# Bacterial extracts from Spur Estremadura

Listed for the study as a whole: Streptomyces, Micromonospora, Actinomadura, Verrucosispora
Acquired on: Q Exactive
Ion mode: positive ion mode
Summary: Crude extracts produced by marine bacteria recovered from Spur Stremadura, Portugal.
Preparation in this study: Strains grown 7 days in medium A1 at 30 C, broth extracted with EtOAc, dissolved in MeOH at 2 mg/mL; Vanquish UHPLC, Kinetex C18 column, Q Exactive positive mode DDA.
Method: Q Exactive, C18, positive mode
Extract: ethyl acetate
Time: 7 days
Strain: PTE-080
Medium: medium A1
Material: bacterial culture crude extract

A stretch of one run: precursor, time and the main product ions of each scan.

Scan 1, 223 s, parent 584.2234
152.1921 33
252.1055 61
282.9494 39
286.9106 41
306.2263 108
306.2573 81
379.1487 67
405.1272 136
443.5237 37
548.2003 35
566.2122 364
584.2224 999

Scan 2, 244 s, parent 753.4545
82.0654 22
98.0970 32
168.1018 999
227.1748 187
306.2268 33
306.2597 29
527.2844 31
558.3683 57
753.4532 128

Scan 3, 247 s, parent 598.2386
95.9484 19
127.9424 21
154.1832 21
248.0793 42
332.4012 22
379.1476 116
389.9059 24
405.1293 212
437.1528 44
538.3167 21
548.2033 50
566.2123 483
581.0089 27
598.2370 999

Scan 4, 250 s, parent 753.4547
82.0656 22
98.0968 31
168.1019 999
227.1753 180
527.2856 35
558.3666 59
753.4536 154

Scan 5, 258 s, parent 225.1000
76.0817 21
90.9770 25
113.9639 154
114.9655 37
121.0650 86
131.9747 27
132.9751 24
141.9583 60
142.9179 47
142.9606 34
156.9747 35
157.9840 21
159.9691 71
160.9284 120
160.9709 54
178.9406 23
180.1021 57
184.1174 21
184.1334 36
201.9743 44
225.0997 999

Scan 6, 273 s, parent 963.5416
157.8941 51
173.1076 46
248.0432 45
306.1925 94
306.2221 118
306.2524 92
312.9068 44
362.2394 55
379.3481 45
442.2689 88
454.0258 56
471.2964 380
700.0524 50
709.3713 68
963.5391 999

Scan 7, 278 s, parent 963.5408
109.9182 27
303.1692 62
306.1743 29
306.2060 73
306.2364 65
331.7585 26
362.2431 108
387.2062 26
442.2682 64
466.4419 27
469.2798 60
471.2929 244
532.6051 25
550.9002 25
557.1703 25
608.3421 84
608.6719 26
709.3879 40
963.5392 999

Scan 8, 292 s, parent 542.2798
108.0806 26
173.1082 22
185.0972 30
220.1136 21
259.1136 25
266.1898 52
268.2072 30
306.1791 33
306.2163 72
306.2474 43
329.1758 42
336.1516 38
350.1667 28
360.2420 81
364.1833 24
378.1989 57
393.2223 83
437.2688 33
452.2976 190
498.2897 999
542.2795 101

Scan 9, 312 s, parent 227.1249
86.0603 18
86.0970 36
90.9771 531
114.9562 16
117.9795 19
158.9640 53
161.9692 24
162.9256 12
162.9724 12
185.1279 14
209.1535 213
227.1245 999

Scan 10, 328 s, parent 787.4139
169.9527 81
345.7209 66
357.0173 68
370.2386 77
454.2584 134
498.2825 242
512.3020 143
538.7927 79
605.2825 184
649.3091 999
787.4096 730

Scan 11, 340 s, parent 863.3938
170.0445 37
236.0231 65
248.0228 54
292.1207 42
306.1734 65
306.2018 91
306.2313 62
326.0681 43
340.0838 60
350.0696 82
358.0948 73
368.0798 91
380.1168 83
398.1264 40
501.2020 42
514.5819 37
519.2164 172
617.2512 354
635.1660 66
635.2635 999
842.0327 45

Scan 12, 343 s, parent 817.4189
99.8789 33
149.0296 32
186.2145 31
201.0393 153
202.0461 76
214.0476 55
264.8946 32
310.1040 54
316.6586 31
456.2401 46
534.4003 38
536.7123 43
537.2517 125
617.2587 51
635.2885 258
649.3151 44
666.3954 39
679.3174 999
817.4233 684

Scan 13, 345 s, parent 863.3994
97.1151 34
101.8528 36
248.0231 94
254.0332 57
294.9135 42
340.0858 60
368.0807 71
380.1164 64
398.1247 46
487.1980 48
519.2165 211
537.2249 54
617.2552 259
631.2662 54
635.1662 60
635.2642 999

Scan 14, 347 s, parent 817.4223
91.9259 42
92.9362 36
103.0343 32
200.0328 50
201.0405 102
202.0480 43
209.1120 40
214.0468 44
250.7737 41
444.2392 44
537.2554 81
573.4108 43
635.2799 156
648.2733 45
649.3057 69
666.3961 127
679.3228 470
817.4249 999

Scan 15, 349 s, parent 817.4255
201.0392 144
214.0482 46
264.1604 42
385.7292 38
422.2491 39
444.2371 117
519.2152 63
537.2543 77
635.2811 109
666.4027 234
679.3234 301
817.4260 999

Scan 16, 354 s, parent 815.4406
81.0482 33
99.8517 38
200.0323 68
201.0402 67
214.0479 50
215.0555 78
290.1373 50
297.3432 29
342.2044 32
366.1321 39
384.2515 114
398.4080 32
402.8321 35
482.2856 159
498.2466 42
508.3029 59
526.3121 383
535.2820 74
633.3094 130
655.1111 33
664.4187 64
677.3409 999
815.4424 630

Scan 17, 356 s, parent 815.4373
135.0810 33
200.0322 72
201.0402 78
215.0558 72
215.1040 32
226.0463 35
246.1102 38
290.1366 59
366.1313 68
384.2505 89
454.2925 41
482.2889 172
488.2293 37
508.3008 78
518.5943 37
526.3124 465
535.2764 60
633.3141 182
647.3278 33
659.3232 50
664.4175 87
677.3408 999
815.4424 686

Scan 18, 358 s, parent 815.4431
149.0765 36
200.0323 82
201.0390 68
306.1107 63
306.1402 69
306.1686 92
324.2257 44
338.0997 67
338.1370 55
384.2507 92
482.2879 200
508.3035 69
526.3141 355
535.2766 49
607.8077 41
633.3169 197
664.4116 109
677.3403 999
719.1819 42
815.4396 709

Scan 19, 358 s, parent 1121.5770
175.0240 45
200.0318 75
201.0397 331
202.0470 51
214.0476 149
228.0633 50
232.1309 39
254.0781 62
314.1708 125
324.1198 95
328.1884 71
343.1364 87
352.1142 132
353.2077 95
361.1472 209
370.2359 67
380.1460 63
392.2200 38
396.2116 36
504.2356 279
510.2825 67
518.3208 45
520.3058 39
521.2618 323
536.3303 158
547.2402 74
553.2632 53
591.2962 35
614.3774 98
661.2996 47
687.3575 69
748.3879 47
765.4116 48
970.5510 223
1103.5614 120
1121.5780 999

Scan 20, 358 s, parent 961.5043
77.9020 38
90.0989 33
91.9195 52
116.1467 41
170.0458 52
200.0332 74
201.0406 155
201.0730 56
202.0481 50
214.0486 62
239.2399 40
304.8457 48
314.1740 78
353.2123 51
353.3950 44
403.8233 43
440.2793 44
504.2355 172
534.5924 42
536.3332 69
586.1224 45
588.3140 49
614.3790 57
810.4734 202
868.4917 54
929.4494 52
943.4847 117
961.5015 999

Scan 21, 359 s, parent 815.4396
152.0664 53
200.0319 85
201.0391 104
245.1531 57
306.0373 110
306.0660 117
306.0944 75
384.2504 130
402.8883 50
446.8173 50
482.2871 173
526.3147 328
535.2750 76
633.3110 152
664.4113 211
677.3389 991
815.4402 999

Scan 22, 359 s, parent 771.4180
204.0434 49
304.8061 42
318.8290 40
321.1853 44
336.1200 91
340.2247 72
366.1678 112
410.2704 46
438.2624 217
464.2740 75
482.2873 414
491.2512 135
589.2922 222
620.3896 108
633.3141 999
664.3221 45
683.1983 43
771.4174 670

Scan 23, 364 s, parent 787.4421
201.0394 105
214.0487 48
242.2944 39
257.1180 30
324.1202 40
358.9506 39
414.2621 84
434.0964 35
521.2596 66
619.2950 73
636.4194 207
649.3079 88
787.4427 999

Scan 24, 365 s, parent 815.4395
107.9128 40
145.8468 34
155.1742 30
170.0441 40
195.0078 35
201.0387 173
202.0467 38
240.0623 42
306.0881 39
306.1189 65
306.1468 68
340.3175 31
352.1136 33
353.2077 98
371.6946 36
396.2145 55
410.2307 62
460.4078 33
494.2874 109
504.2340 282
510.2796 53
547.2418 87
632.3887 67
645.3135 97
661.3036 47
664.4120 145
677.3391 174
783.4167 272
815.4418 999

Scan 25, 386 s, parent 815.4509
80.0977 55
86.8919 47
112.0156 57
170.0439 72
201.0389 83
202.0471 79
203.7896 52
365.6539 56
390.3499 66
397.1812 326
441.2977 720
458.0469 60
493.3087 62
510.2827 68
520.2291 312
563.2359 102
632.3878 75
661.3082 190
664.4128 77
783.4108 173
815.4442 999

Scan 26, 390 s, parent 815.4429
116.8685 36
165.1162 43
198.2215 52
201.0397 87
202.0478 99
214.0476 59
262.9402 38
357.6738 45
364.1497 48
369.2057 41
510.2827 116
520.2302 360
563.2358 110
632.3881 59
661.3098 270
745.0864 45
747.4044 60
783.4153 302
815.4437 999

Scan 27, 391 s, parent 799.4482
137.0134 10
174.0157 13
175.0243 24
200.0315 22
201.0395 172
202.0479 48
202.1147 14
214.0484 42
228.0642 27
254.0799 17
272.1260 73
284.1607 13
323.1644 15
324.1219 39
334.1051 15
352.1171 42
353.2088 134
380.1472 18
381.3300 78
394.2368 47
396.2141 77
465.1828 12
476.2755 35
486.2271 20
494.2872 342
504.2354 450
547.2421 187
616.3956 173
627.3068 33
645.3141 256
648.4216 99
749.4178 16
767.4238 315
786.3550 13
799.4496 999

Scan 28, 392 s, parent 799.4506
89.0608 13
174.0164 20
175.0243 21
200.0324 31
201.0394 174
202.0486 42
214.0482 34
228.0635 22
254.0795 16
272.1250 96
288.1569 13
294.1106 20
322.1038 11
324.1214 29
334.1048 13
344.1833 17
352.1155 45
353.2099 93
381.3290 78
394.2349 58
396.2144 88
476.2781 23
486.2247 25
488.2367 12
494.2876 422
504.2354 502
547.2413 188
616.3978 174
624.6804 12
627.3047 27
645.3137 260
648.4248 120
749.4091 14
764.1105 13
767.4230 350
799.4493 999

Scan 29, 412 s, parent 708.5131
91.9255 32
105.0704 48
138.8416 24
327.0757 129
383.1408 251
439.2020 503
439.2619 30
454.0366 26
495.2656 999
551.2479 29
551.3285 488
607.3904 544
663.4537 474

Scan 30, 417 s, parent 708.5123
200.9530 21
306.0711 39
306.1010 47
306.1306 26
327.0780 86
383.1407 269
439.2033 513
495.2657 999
551.3281 492
607.3909 534
663.4539 428
